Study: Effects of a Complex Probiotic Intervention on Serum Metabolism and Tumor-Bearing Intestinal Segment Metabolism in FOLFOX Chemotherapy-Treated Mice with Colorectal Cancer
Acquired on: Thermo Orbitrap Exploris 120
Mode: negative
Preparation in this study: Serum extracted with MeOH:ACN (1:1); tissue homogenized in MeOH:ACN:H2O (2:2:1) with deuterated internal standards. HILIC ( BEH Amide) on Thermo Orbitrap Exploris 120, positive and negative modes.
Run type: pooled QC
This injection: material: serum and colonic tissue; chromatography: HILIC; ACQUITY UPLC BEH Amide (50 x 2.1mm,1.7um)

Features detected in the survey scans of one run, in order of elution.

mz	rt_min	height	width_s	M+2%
923.590	0.74	1.8e5	7	-
177.040	0.75	1.8e6	7	-
174.012	0.75	1.3e6	15	-
91.055	0.75	9.8e5	6	-
172.024	0.75	7.0e5	13	-
314.017	0.75	5.7e5	9	-
433.217	0.75	5.6e5	4	-
162.040	0.75	5.2e5	14	-
947.597	0.75	4.8e5	8	-
296.991	0.75	4.3e5	9	-
89.013	0.75	4.0e5	9	-
701.311	0.75	3.9e5	11	-
930.574	0.75	3.8e5	10	-
471.106	0.75	3.4e5	9	-
260.040	0.75	3.3e5	7	-
326.087	0.75	3.2e5	4	-
699.296	0.75	2.9e5	9	-
921.581	0.75	2.8e5	6	-
192.022	0.75	1.8e5	15	-
161.045	0.75	1.6e5	23	-
975.625	0.75	1.5e5	5	-
380.045	0.75	1.5e5	6	-
74.024	0.75	1.5e5	23	-
250.056	0.76	1.0e6	15	-
87.045	0.76	8.3e5	3	-
87.012	0.76	6.1e5	8	-
249.062	0.76	5.7e5	5	-
128.035	0.76	3.6e5	23	-
495.255	0.76	3.3e5	11	-
88.004	0.77	1.1e6	25	-
83.013	0.77	8.3e5	21	-
211.133	0.77	4.6e5	4	-
80.965	0.77	2.7e5	13	-
355.065	0.77	2.0e5	15	-
363.049	0.77	2.0e5	3	-
519.258	0.77	1.5e5	3	-
118.014	0.78	1.3e6	19	-
170.996	0.78	3.7e5	6	-
112.012	0.78	2.6e5	15	-
513.200	0.78	2.2e5	13	-
197.006	0.78	2.0e5	7	-
120.979	0.78	1.8e5	20	-
304.028	0.78	1.8e5	12	-
1013.591	0.78	1.6e5	6	-
290.050	0.78	1.4e5	15	-
676.300	0.79	5.0e5	12	-
481.255	0.79	5.0e5	22	-
169.011	0.79	4.4e5	10	-
674.314	0.79	3.9e5	8	-
103.022	0.79	3.3e5	16	-
175.012	0.79	2.6e5	13	-
171.986	0.79	2.2e5	8	-
275.040	0.79	2.1e5	11	-
283.005	0.79	2.0e5	6	-
206.031	0.79	1.6e5	5	-
120.020	0.79	1.5e5	23	-
85.029	0.80	1.5e6	23	-
148.040	0.80	5.4e5	24	-
346.040	0.80	3.6e5	9	-
87.012	0.80	2.5e5	11	-
668.302	0.80	2.2e5	13	-
300.032	0.80	2.0e5	6	-
703.327	0.80	1.9e5	11	-
289.030	0.80	1.6e5	16	-
210.043	0.80	1.6e5	7	-
271.040	0.80	1.6e5	13	-
671.302	0.80	1.5e5	15	-
183.102	0.80	1.5e5	7	-
1011.577	0.80	1.5e5	6	-
209.006	0.80	1.5e5	7	-
97.004	0.82	5.1e5	30	-
253.996	0.82	4.3e5	17	-
238.008	0.82	3.9e5	21	-
316.005	0.82	3.4e5	10	-
72.993	0.82	3.2e5	29	-
375.183	0.82	2.4e5	9	-
148.033	0.82	2.2e5	15	-
384.048	0.82	2.0e5	13	-
496.271	0.82	1.9e5	5	-
94.029	0.82	1.8e5	19	-
471.310	0.82	1.7e5	5	-
663.335	0.82	1.6e5	3	-
415.178	0.83	1.0e6	3	-
465.284	0.83	7.9e5	3	-
469.224	0.83	4.3e5	3	-
100.012	0.83	4.2e5	23	-
468.258	0.83	2.4e5	3	-
384.980	0.83	1.9e5	13	-
251.040	0.83	1.9e5	15	-
596.305	0.83	1.9e5	3	-
402.006	0.83	1.8e5	15	-
177.990	0.83	1.8e5	21	-
426.028	0.83	1.6e5	5	-
308.000	0.83	1.5e5	22	-
173.117	0.84	2.0e6	5	-
413.162	0.84	4.9e5	3	-
143.071	0.84	4.2e5	3	-
405.263	0.84	3.3e5	3	-
383.045	0.85	1.4e6	13	-
567.297	0.85	9.2e5	3	-
366.038	0.85	4.2e5	13	-
174.055	0.85	2.9e5	3	-
428.085	0.85	2.4e5	16	-
287.005	0.85	2.4e5	10	-
561.253	0.85	2.2e5	9	-
121.999	0.85	2.1e5	5	-
410.055	0.85	2.0e5	5	-
956.604	0.85	1.7e5	4	-
179.038	0.85	1.6e5	16	-
145.014	0.86	1.2e6	21	-
389.057	0.86	1.1e6	5	-
154.025	0.86	9.4e5	6	-
198.028	0.86	8.6e5	6	-
183.015	0.86	6.5e5	19	-
175.024	0.86	6.4e5	18	-
663.266	0.86	6.3e5	3	-
234.033	0.86	6.1e5	21	-
393.028	0.86	5.6e5	5	-
417.051	0.86	5.3e5	5	-
330.012	0.86	5.3e5	11	-
297.982	0.86	4.8e5	5	-
433.024	0.86	4.3e5	4	-
369.006	0.86	3.4e5	16	-
181.011	0.86	3.1e5	16	-
386.032	0.86	2.8e5	15	-
409.002	0.86	2.7e5	5	-
312.002	0.86	2.7e5	11	-
331.053	0.86	2.6e5	11	-
145.086	0.86	2.5e5	6	-
82.954	0.86	2.5e5	25	-
305.011	0.86	2.4e5	11	-
307.029	0.86	2.4e5	5	-
645.256	0.86	2.3e5	3	-
358.006	0.86	2.3e5	3	-
117.928	0.86	2.1e5	20	-
502.140	0.86	2.0e5	5	-
339.038	0.86	2.0e5	18	-
292.030	0.86	1.8e5	17	-
194.990	0.86	1.6e5	13	-
333.008	0.86	1.6e5	3	-
373.980	0.86	1.4e5	3	-
155.001	0.87	1.2e6	25	-
282.008	0.87	9.4e5	6	-
290.943	0.87	6.1e5	13	-
280.029	0.87	2.4e5	11	-
174.991	0.87	2.4e5	24	-
321.081	0.87	2.3e5	13	-
222.963	0.87	1.9e5	13	-
272.025	0.87	1.5e5	11	-
272.933	0.87	1.5e5	10	-
258.024	0.88	1.5e6	13	-
324.072	0.88	6.2e5	6	-
331.247	0.88	6.0e5	5	-
503.247	0.88	1.8e5	7	-
351.055	0.88	1.5e5	9	-
195.065	0.89	1.8e6	3	-
275.051	0.89	1.3e6	13	-
257.077	0.89	1.1e6	5	-
479.299	0.89	8.1e5	3	-
587.281	0.89	7.2e5	4	-
489.259	0.89	5.6e5	4	-
432.222	0.89	5.0e5	17	-
320.072	0.89	4.9e5	6	-
476.300	0.89	3.6e5	3	-
604.307	0.89	3.1e5	3	-
330.235	0.89	2.4e5	10	-
521.258	0.89	2.0e5	7	-
392.227	0.89	1.8e5	10	-
597.325	0.89	1.6e5	3	-
149.027	0.89	1.6e5	9	-
307.066	0.89	1.6e5	11	-
675.296	0.90	1.4e6	14	-
454.279	0.90	1.3e6	3	-
783.575	0.90	9.1e5	3	-
473.287	0.90	8.5e5	3	-
451.304	0.90	8.5e5	3	-
476.260	0.90	8.3e5	4	-
541.336	0.90	8.2e5	3	-
492.234	0.90	7.6e5	3	-
376.305	0.90	6.8e5	3	-
83.025	0.90	5.9e5	29	-
84.009	0.90	5.3e5	17	-
603.253	0.90	4.8e5	4	-
427.260	0.90	4.0e5	3	-
569.331	0.90	3.9e5	3	-
309.081	0.90	3.0e5	6	-
138.970	0.90	3.0e5	25	-
152.082	0.90	2.9e5	5	-
775.534	0.90	2.8e5	3	-
620.281	0.90	2.3e5	3	-
308.097	0.90	2.0e5	9	-
156.066	0.90	1.9e5	23	-
545.257	0.90	1.6e5	11	-
117.055	0.92	1.9e6	8	-
575.267	0.92	1.2e6	5	-
574.284	0.92	9.6e5	5	-
446.237	0.92	9.2e5	4	-
557.258	0.92	7.8e5	4	-
204.066	0.92	3.0e5	9	-
72.009	0.92	2.9e5	26	-
